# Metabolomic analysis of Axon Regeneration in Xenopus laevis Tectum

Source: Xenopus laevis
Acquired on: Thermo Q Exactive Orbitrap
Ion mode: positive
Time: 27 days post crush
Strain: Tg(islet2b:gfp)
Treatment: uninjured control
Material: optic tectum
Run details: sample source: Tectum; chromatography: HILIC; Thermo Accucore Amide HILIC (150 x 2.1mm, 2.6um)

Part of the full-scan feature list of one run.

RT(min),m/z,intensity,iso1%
1.98,472.362,3.4e5,29
1.98,641.364,3.3e5,32
1.98,127.123,3.3e5,-
1.98,366.291,3.3e5,-
1.98,285.327,3.3e5,-
1.98,449.286,3.3e5,23
1.98,331.208,3.2e5,22
1.98,543.247,3.2e5,43
1.98,133.076,3.2e5,-
1.98,537.338,3.1e5,24
1.98,509.286,3.0e5,-
1.98,155.144,3.0e5,-
1.98,198.097,3.0e5,-
1.98,342.336,2.9e5,-
1.98,527.273,2.9e5,34
1.98,158.154,2.9e5,-
1.98,301.204,2.8e5,-
1.98,320.294,2.7e5,30
1.98,114.128,2.6e5,-
1.98,497.234,2.6e5,-
1.98,250.201,2.6e5,-
1.98,506.323,2.6e5,31
1.98,271.274,2.6e5,-
1.98,347.313,2.5e5,-
1.98,258.278,2.4e5,-
1.98,742.448,2.4e5,53
1.98,172.169,2.2e5,-
1.98,210.133,2.2e5,-
1.98,719.351,2.2e5,35
1.98,524.315,2.1e5,24
1.98,299.305,2.1e5,-
1.98,665.464,2.1e5,-
1.98,148.096,2.1e5,-
1.98,433.282,2.0e5,-
1.98,405.260,2.0e5,-
1.98,302.283,2.0e5,-
1.98,228.232,2.0e5,-
1.98,571.299,2.0e5,-
1.98,499.221,2.0e5,-
1.98,428.336,2.0e5,-
1.98,186.185,1.9e5,-
1.98,685.390,1.9e5,48
1.98,608.383,1.9e5,24
1.98,462.296,1.9e5,-
1.98,541.260,1.9e5,-
1.98,387.086,1.8e5,-
1.98,156.042,1.7e5,-
1.98,421.316,1.6e5,-
1.98,140.068,1.6e5,-
1.98,465.260,1.6e5,-
1.98,122.096,1.5e5,-
1.98,144.138,1.5e5,-
1.98,480.288,1.5e5,-
1.98,425.286,1.5e5,-
1.98,141.102,1.5e5,-
1.98,285.209,1.4e5,-
1.98,280.190,1.4e5,-
1.98,200.200,1.4e5,-
1.98,155.118,1.4e5,-
1.98,301.074,1.4e5,-
1.98,242.247,1.4e5,-
1.98,136.061,1.3e5,-
1.98,449.347,1.3e5,-
1.98,254.283,1.3e5,-
1.98,283.174,1.3e5,-
1.98,103.095,1.3e5,-
1.98,116.143,1.3e5,-
1.98,326.253,1.2e5,-
1.98,700.418,1.2e5,-
1.98,159.112,1.2e5,-
1.98,252.143,1.2e5,-
1.98,316.320,1.1e5,-
1.98,165.138,1.1e5,-
1.98,277.077,1.1e5,-
1.98,130.086,1.1e5,-
1.98,303.141,1.1e5,-
1.98,334.286,1.1e5,-
1.98,230.247,1.1e5,-
1.98,209.201,1.0e5,-
1.98,391.192,1.0e5,-
1.98,206.102,1.0e5,-
1.98,485.244,1.0e5,-
1.98,197.209,1.0e5,-
1.98,354.284,1.0e5,-
2.12,428.336,2.8e5,-
2.12,462.297,2.4e5,-
2.12,285.327,2.4e5,-
2.12,173.078,2.1e5,-
2.12,156.042,1.6e5,-
2.16,100.112,1.1e6,-
2.16,111.092,1.1e6,-
2.16,141.138,1.1e6,-
2.16,240.180,1.0e6,12
2.16,123.079,1.0e6,-
2.16,321.130,9.9e5,-
2.16,296.294,9.7e5,19
2.16,409.182,9.6e5,17
2.16,597.338,9.4e5,44
2.16,132.102,9.3e5,-
2.16,116.107,9.2e5,-
2.16,136.062,9.1e5,-
2.16,242.284,8.9e5,-
2.16,587.273,8.7e5,23
2.16,153.138,8.7e5,-
2.16,631.299,8.2e5,25
2.16,314.304,8.2e5,-
2.16,312.289,8.1e5,19
2.16,453.208,8.0e5,18
2.16,270.278,8.0e5,21
2.16,641.364,7.8e5,16
2.16,208.117,7.3e5,-
2.16,675.325,7.1e5,37
2.16,478.292,6.8e5,26
2.16,81.988,6.8e5,-
2.16,509.286,6.8e5,-
2.16,372.258,6.8e5,17
2.16,308.242,6.7e5,-
2.16,212.149,6.6e5,-
2.16,316.211,6.6e5,22
2.16,527.273,6.6e5,33
2.16,366.291,6.5e5,-
2.16,97.076,6.5e5,-
2.16,256.263,6.3e5,16
2.16,277.104,6.3e5,-
2.16,368.424,6.2e5,-
2.16,313.320,6.2e5,22
2.16,342.336,6.2e5,-
2.16,543.247,6.2e5,32
2.16,338.260,5.8e5,-
2.16,449.286,5.6e5,28
2.16,348.325,5.6e5,-
2.16,119.118,5.3e5,-
2.16,94.065,5.3e5,-
2.16,132.003,5.2e5,-
2.16,215.125,5.1e5,-
2.16,114.128,5.1e5,-
2.16,497.234,5.0e5,-
2.16,195.122,5.0e5,-
2.16,685.391,5.0e5,30
2.16,101.108,4.9e5,-
2.16,374.340,4.9e5,23
2.16,285.289,4.9e5,-
2.16,205.079,4.9e5,-
2.16,302.283,4.9e5,-
2.16,506.323,4.8e5,25
2.16,91.054,4.7e5,-
2.16,270.315,4.7e5,-
2.16,472.362,4.6e5,38
2.16,489.360,4.6e5,-
2.16,719.351,4.6e5,41
2.16,371.091,4.6e5,-
2.16,271.274,4.5e5,-
2.16,296.242,4.5e5,-
2.16,158.154,4.4e5,-
2.16,144.982,4.4e5,-
2.16,483.247,4.3e5,-
2.16,416.284,4.2e5,-
2.16,195.149,4.2e5,-
2.16,268.211,4.0e5,-
2.16,127.123,4.0e5,-
2.16,330.314,3.9e5,-
2.16,516.388,3.9e5,-
2.16,121.016,3.9e5,-
2.16,233.078,3.8e5,-
2.16,312.362,3.8e5,-
2.16,148.096,3.7e5,-
2.16,258.278,3.7e5,-
2.16,254.283,3.5e5,-
2.16,121.974,3.5e5,-
2.16,228.232,3.5e5,-
2.16,255.156,3.5e5,-
2.16,155.144,3.4e5,-
2.16,250.201,3.4e5,-
2.16,729.416,3.3e5,-
2.16,541.260,3.2e5,-
2.16,251.185,3.2e5,-
2.16,280.299,3.2e5,-
2.16,239.148,3.2e5,-
2.16,336.273,3.2e5,-
2.16,299.305,3.1e5,-
2.16,144.138,3.1e5,-
2.16,388.392,3.0e5,-
2.16,434.266,2.9e5,-
2.16,494.316,2.9e5,-
2.16,104.105,2.9e5,-
2.16,550.349,2.9e5,-
2.16,465.260,2.8e5,-
2.16,700.418,2.8e5,-
2.16,172.169,2.8e5,-
2.16,133.076,2.8e5,-
2.16,222.169,2.8e5,-
2.16,186.185,2.7e5,-
2.16,122.096,2.7e5,-
2.16,334.286,2.7e5,-
2.16,425.286,2.6e5,-
2.16,272.294,2.5e5,-
2.16,278.117,2.5e5,-
2.16,160.133,2.5e5,-
2.16,214.216,2.5e5,-
2.16,242.247,2.4e5,-
2.16,200.200,2.4e5,-
2.16,405.052,2.3e5,-
2.16,303.141,2.3e5,-
2.16,129.138,2.3e5,-
2.16,82.053,2.2e5,-
2.16,439.221,2.2e5,-
2.16,479.094,2.2e5,-
2.16,210.133,2.1e5,-
2.16,538.342,2.1e5,-
2.16,230.247,2.1e5,-
2.16,172.979,2.1e5,-
2.16,155.154,2.0e5,-
2.16,773.442,2.0e5,-
2.16,326.253,2.0e5,-
2.16,405.260,2.0e5,-
2.16,276.268,2.0e5,-
2.16,85.076,2.0e5,-
2.16,188.164,1.9e5,-
2.16,659.351,1.9e5,-
2.16,209.201,1.9e5,-
2.16,316.320,1.9e5,-
2.16,150.127,1.9e5,-
2.16,162.127,1.8e5,-
2.16,495.089,1.8e5,-
2.16,421.316,1.8e5,-
2.16,128.143,1.8e5,-
2.16,140.126,1.8e5,-
2.16,140.068,1.7e5,-
2.16,485.244,1.7e5,-
2.16,391.192,1.7e5,-
2.16,91.054,1.7e5,-
2.16,169.170,1.7e5,-
2.16,174.148,1.7e5,-
2.16,363.140,1.6e5,-
2.16,280.190,1.6e5,-
2.16,347.167,1.6e5,-
2.16,537.615,1.6e5,-
2.16,146.980,1.6e5,-
2.16,368.351,1.6e5,-
2.16,570.456,1.6e5,-
2.16,283.174,1.5e5,-
2.16,183.149,1.5e5,-
2.16,340.393,1.5e5,-
2.16,314.201,1.5e5,-
2.16,289.140,1.5e5,-
2.16,200.237,1.5e5,-
2.16,198.097,1.4e5,-
2.16,286.273,1.4e5,-
2.16,97.040,1.4e5,-
2.16,511.084,1.4e5,-
2.16,291.216,1.4e5,-
2.16,277.077,1.4e5,-
2.16,265.084,1.4e5,-
2.16,449.347,1.4e5,-
2.16,578.415,1.3e5,-
2.16,240.966,1.3e5,-
2.16,525.318,1.3e5,-
2.16,340.356,1.3e5,-
2.16,252.143,1.2e5,-
2.16,347.130,1.2e5,-
2.16,124.076,1.2e5,-
2.16,176.139,1.2e5,-
2.16,278.232,1.2e5,-
2.16,534.390,1.2e5,-
2.16,319.114,1.1e5,-
2.16,430.264,1.1e5,-
2.16,190.107,1.1e5,-
2.16,176.143,1.1e5,-
2.16,75.094,1.0e5,-
2.16,259.115,1.0e5,-
2.16,195.185,1.0e5,-
2.16,342.101,1.0e5,-
2.19,87.092,6.7e5,-
2.19,115.123,3.0e5,-
2.21,493.312,1.1e6,-
2.21,708.487,1.0e6,40
2.21,444.331,9.6e5,-
2.21,182.190,9.5e5,-
2.21,537.338,7.9e5,-
2.21,742.448,7.8e5,42
2.21,520.331,7.0e5,25
2.21,331.208,7.0e5,-
2.21,481.261,6.3e5,-
2.21,313.197,6.2e5,-
2.21,284.322,6.1e5,-
2.21,298.346,5.7e5,-
2.21,264.091,5.6e5,-
2.21,337.239,5.6e5,-
2.21,752.513,5.5e5,-
2.21,564.357,5.2e5,51
2.21,571.299,5.2e5,-
2.21,560.414,5.0e5,-
2.21,625.390,4.9e5,-
2.21,581.364,4.6e5,-
2.21,71.082,4.5e5,-
2.21,474.290,4.4e5,-
2.21,87.697,3.5e5,-
2.21,525.286,3.5e5,-
2.21,615.325,3.5e5,-
2.21,482.404,3.4e5,-
2.21,608.383,3.2e5,-
2.21,594.374,3.1e5,-
2.21,400.304,3.1e5,-
2.21,604.439,2.9e5,-
2.21,786.474,2.9e5,64
2.21,306.159,2.9e5,-
2.21,796.539,2.6e5,-
2.21,512.414,2.6e5,-
2.21,536.611,2.5e5,-
2.21,298.185,2.5e5,-
2.21,703.376,2.4e5,-
2.21,614.481,2.4e5,-
2.21,468.388,2.3e5,-
2.21,526.429,2.3e5,-
2.21,460.310,2.2e5,-
2.21,126.111,2.1e5,-
2.21,87.700,2.1e5,-
2.21,106.086,2.0e5,-
2.21,212.200,1.8e5,-
2.21,340.257,1.6e5,-
2.21,87.696,1.6e5,-
2.21,258.306,1.6e5,-
2.21,438.378,1.6e5,-
2.21,368.288,1.6e5,-
2.21,508.580,1.5e5,-
2.21,789.282,1.5e5,-
2.21,87.695,1.5e5,-
2.21,87.699,1.4e5,-
2.30,196.205,1.1e6,15
2.30,81.045,1.1e6,-
2.30,242.283,1.1e6,-
2.30,366.291,1.1e6,-
2.30,123.079,1.1e6,-
2.30,233.078,1.1e6,-
2.30,497.234,9.9e5,-
2.30,348.325,9.9e5,-
2.30,520.331,9.7e5,15
2.30,121.974,9.6e5,-
2.30,527.273,9.5e5,-
2.30,330.314,9.4e5,-
2.30,111.092,9.2e5,-
2.30,331.208,9.2e5,2
2.30,308.242,8.9e5,-
2.30,302.283,8.6e5,-
2.30,372.258,8.5e5,-
2.30,478.291,8.3e5,33
2.30,374.341,8.2e5,-
2.30,483.247,8.2e5,33
2.30,119.118,8.1e5,-
2.30,114.128,8.1e5,-
2.30,271.274,7.9e5,-
2.30,313.320,7.8e5,-
2.30,581.364,7.7e5,-
2.30,136.062,7.6e5,-
2.30,280.299,7.6e5,-
2.30,172.169,7.5e5,-
2.30,499.221,7.5e5,-
2.30,742.448,7.4e5,37
2.30,316.211,7.4e5,-
2.30,481.260,7.1e5,-
2.30,182.190,7.1e5,-
2.30,285.289,7.0e5,-
2.30,155.144,6.9e5,-
2.30,212.149,6.8e5,-
2.30,571.300,6.8e5,-
2.30,144.982,6.7e5,-
2.30,338.260,6.7e5,-
2.30,371.091,6.5e5,24
2.30,270.315,6.5e5,-
2.30,102.055,6.5e5,-
2.30,319.282,6.3e5,-
2.30,340.320,6.3e5,-
2.30,208.117,6.2e5,-
2.30,115.123,6.1e5,-
2.30,625.390,6.1e5,42
2.30,71.082,6.0e5,-
2.30,729.416,6.0e5,46
2.30,472.362,5.9e5,-
2.30,127.123,5.9e5,-
2.30,186.185,5.8e5,-
2.30,312.361,5.8e5,-
2.30,97.076,5.6e5,-
2.30,564.357,5.6e5,-
2.30,228.232,5.3e5,-
2.30,215.125,5.3e5,-
2.30,465.260,5.1e5,-
2.30,272.294,5.1e5,-
2.30,763.377,5.1e5,-
2.30,388.393,5.0e5,-
2.30,108.081,5.0e5,-
2.30,255.156,4.9e5,-
2.30,659.351,4.9e5,-
2.30,615.326,4.9e5,-
2.30,303.141,4.9e5,-
2.30,195.149,4.8e5,-
2.30,101.108,4.7e5,-
2.30,405.260,4.6e5,-
2.30,585.287,4.6e5,-
2.30,340.393,4.6e5,-
2.30,158.154,4.6e5,-
